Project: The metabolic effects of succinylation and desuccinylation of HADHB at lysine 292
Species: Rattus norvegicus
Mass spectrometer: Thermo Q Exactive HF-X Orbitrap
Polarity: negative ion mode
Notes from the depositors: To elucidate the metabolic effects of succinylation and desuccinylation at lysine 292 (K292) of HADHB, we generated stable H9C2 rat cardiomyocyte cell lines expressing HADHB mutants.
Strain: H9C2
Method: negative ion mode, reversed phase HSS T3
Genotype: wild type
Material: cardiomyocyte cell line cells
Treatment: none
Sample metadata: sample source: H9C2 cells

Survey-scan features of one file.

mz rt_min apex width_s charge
121.0284 4.22 3.6e8 6 1
270.0786 4.22 1.3e7 5 1
203.0316 4.25 7.0e6 7 -
78.9580 4.27 1.4e7 21 -
173.1170 4.27 8.0e6 4 1
89.0234 4.29 4.7e7 7 -
145.0860 4.29 9.0e6 5 -
87.0078 4.31 1.0e7 12 -
223.0278 4.32 3.0e7 5 -
241.0375 4.32 1.2e7 5 1
277.0158 4.32 8.1e6 5 1
151.0387 4.41 8.5e6 6 1
329.1908 4.44 2.5e7 5 1
183.1022 4.44 1.6e7 6 1
177.0549 4.44 7.4e6 6 1
587.2862 4.45 7.7e6 4 1
506.6907 4.46 2.0e7 6 2
356.1265 4.46 1.5e7 10 -
182.9879 4.50 4.6e7 23 1
221.0808 4.51 8.7e7 5 1
112.9846 4.51 2.9e7 28 -
89.0234 4.55 4.2e7 4 1
150.0009 4.56 2.1e9 5 1
138.0187 4.56 8.7e7 5 1
232.0040 4.56 1.5e7 6 1
87.0078 4.56 1.1e7 11 -
223.0276 4.59 4.4e7 4 1
241.0378 4.59 1.6e7 4 1
183.1022 4.64 2.0e7 5 1
159.1015 4.64 8.6e6 5 1
317.0149 4.65 2.0e7 14 1
225.1122 4.65 1.0e7 4 1
201.1129 4.66 1.7e7 5 1
302.1433 4.70 1.2e7 5 1
171.1015 4.71 2.1e8 10 1
192.0484 4.71 8.9e7 6 1
333.0917 4.71 7.5e7 6 1
289.1006 4.71 2.0e7 6 1
87.0077 4.71 1.2e7 2 1
137.0345 4.71 9.1e6 5 1
253.1062 4.71 8.9e6 8 1
87.0078 4.72 1.1e7 8 1
470.1407 4.81 5.2e7 5 1
173.1169 4.82 1.7e7 5 1
228.1596 4.82 1.1e7 5 1
365.1166 4.85 1.7e7 4 1
87.0078 4.85 1.1e7 7 -
126.1443 4.87 3.3e8 5 1
125.1382 4.87 6.1e7 5 -
208.1476 4.87 8.0e6 5 1
89.0234 4.89 4.5e7 23 -
149.0597 4.90 1.4e7 4 1
135.0441 4.90 1.1e7 7 1
183.0040 4.91 9.1e7 7 1
115.0754 4.91 6.3e7 4 1
255.2319 4.91 1.8e7 325 -
556.2318 4.94 9.7e6 4 1
119.0337 5.00 4.9e7 314 -
197.1180 5.01 6.8e7 8 1
89.0234 5.01 4.4e7 14 -
87.0078 5.01 1.1e7 13 -
169.0856 5.02 1.7e7 5 1
125.0961 5.02 8.1e6 5 -
152.0340 5.04 9.9e6 5 1
161.0594 5.06 1.7e8 4 1
146.0362 5.06 9.2e7 4 1
221.0808 5.06 5.0e7 4 1
133.0647 5.06 3.0e7 4 1
188.9507 5.06 2.4e7 6 1
165.9780 5.07 4.3e7 4 1
215.1287 5.07 1.8e7 4 1
78.9580 5.07 1.2e7 10 -
348.1439 5.11 7.9e6 4 1
357.0626 5.15 9.8e6 5 1
253.1436 5.17 1.2e7 5 1
242.1759 5.18 2.4e8 4 1
278.1528 5.18 8.7e6 4 1
201.1129 5.21 1.3e7 4 1
173.1169 5.21 9.1e6 5 1
152.0340 5.22 3.1e7 4 1
78.9580 5.22 1.1e7 19 -
185.1176 5.23 1.0e7 14 1
87.0078 5.25 1.0e7 12 1
558.2281 5.26 1.6e7 4 1
223.0278 5.27 1.3e7 4 -
89.0234 5.28 4.2e7 10 -
149.0597 5.31 1.5e8 4 1
231.0635 5.31 6.9e6 4 -
526.2226 5.33 7.7e7 4 1
163.0751 5.35 1.6e8 4 1
290.1400 5.36 1.7e7 4 1
522.1961 5.36 1.1e7 4 1
259.0966 5.38 2.6e7 4 1
244.1363 5.38 1.4e7 8 1
291.1245 5.38 7.3e6 4 1
265.1440 5.40 1.5e7 7 1
556.2152 5.41 1.2e7 4 1
338.0473 5.41 7.5e6 4 1
87.0078 5.45 1.0e7 12 -
135.0804 5.45 8.7e6 4 1
89.0234 5.46 4.0e7 19 -
229.1432 5.46 1.1e7 4 1
411.3057 5.47 5.4e7 4 1
197.0201 5.47 1.3e7 4 1
129.0908 5.52 4.9e7 5 1
249.1129 5.52 2.8e7 5 1
199.0967 5.53 1.4e7 4 1
261.1120 5.56 1.1e8 4 1
217.1224 5.56 1.1e7 4 1
166.0504 5.56 8.7e6 4 1
141.0910 5.56 8.3e6 5 1
78.9580 5.57 8.9e6 12 -
183.1022 5.58 8.4e7 4 1
241.1439 5.58 4.6e7 4 1
139.1114 5.58 2.8e7 4 1
221.0808 5.58 1.8e7 6 1
197.1537 5.58 1.7e7 4 1
297.0470 5.60 1.0e7 4 1
87.0078 5.62 1.0e7 74 -
213.1490 5.62 7.5e6 5 1
237.1128 5.63 1.2e7 4 1
78.9584 5.63 7.3e6 4 -
215.1286 5.65 2.5e7 4 1
237.1486 5.66 7.4e6 4 1
185.1176 5.68 8.8e6 6 -
217.1224 5.70 1.5e7 4 1
199.1329 5.70 1.4e7 7 1
187.1334 5.70 7.6e6 4 1
297.0469 5.72 3.8e7 4 1
223.0276 5.72 2.3e7 4 -
211.0351 5.72 8.9e6 5 1
315.0568 5.72 8.6e6 4 1
309.1350 5.73 2.2e7 4 1
249.1128 5.73 1.5e7 5 1
87.0439 5.73 8.6e6 5 -
251.1278 5.75 3.4e7 6 1
197.1180 5.78 3.4e7 4 1
153.1275 5.78 7.9e6 4 -
193.0865 5.78 7.5e6 5 1
243.1603 5.82 1.6e7 4 1
197.0200 5.83 3.3e7 5 1
274.2013 5.86 1.1e7 3 -
241.1438 5.86 7.5e6 7 -
143.1067 5.88 5.7e7 4 -
270.2072 5.88 1.0e7 4 -
239.0593 5.90 1.7e9 4 1
223.0276 5.90 1.0e9 4 1
275.0370 5.90 2.3e7 5 -
237.0581 5.90 1.4e7 4 1
299.0799 5.90 1.3e7 4 1
241.0395 5.90 1.3e7 5 -
277.0332 5.90 1.0e7 5 1
226.0239 5.90 1.0e7 4 -
91.0213 5.90 9.9e6 4 -
177.0373 5.90 8.8e6 4 -
206.1172 5.91 1.1e7 4 -
761.5786 5.91 1.0e7 23 1
163.0750 5.92 2.2e7 5 1
253.1438 5.94 2.3e7 4 -
209.1539 5.94 1.7e7 4 -
410.2998 5.97 1.3e7 6 -
411.3055 5.98 9.9e8 6 1
823.6219 5.98 4.3e8 3 1
447.2819 5.98 1.4e8 5 1
471.3246 5.98 6.8e7 5 1
509.2826 5.98 3.4e7 5 1
325.2010 5.98 3.0e7 5 1
845.5962 5.98 1.8e7 4 1
91.5127 5.98 1.5e7 3 -
822.6075 5.98 1.3e7 3 -
91.6245 5.98 1.1e7 3 -
859.5994 5.98 8.6e6 4 1
102.8248 5.98 7.4e6 6 -
161.0594 6.02 3.9e7 5 1
146.0362 6.02 2.1e7 5 1
249.1129 6.02 1.1e7 5 1
133.0647 6.02 7.3e6 5 -
556.4230 6.04 7.8e6 4 1
493.3096 6.04 7.0e6 9 1
144.1098 6.05 1.2e9 5 1
143.1066 6.05 1.8e8 5 -
225.1485 6.05 2.5e7 4 1
226.1133 6.05 1.3e7 5 -
89.0234 6.12 3.3e7 19 -
177.0916 6.12 2.9e7 4 1
293.1750 6.15 4.0e7 5 1
167.1063 6.15 2.4e7 5 1
236.1048 6.15 1.1e7 4 1
257.1756 6.15 7.7e6 5 1
155.1065 6.16 2.2e7 5 1
489.2127 6.19 1.3e7 5 1
221.1020 6.20 3.3e7 5 1
281.1245 6.20 1.2e7 5 1
149.0596 6.20 7.3e6 13 -
251.1642 6.21 8.1e6 12 1
259.0966 6.24 1.3e7 6 1
299.0270 6.24 1.2e7 5 -
790.5585 6.25 7.4e6 31 -
301.1591 6.26 7.7e6 6 1
169.1222 6.27 1.1e7 9 1
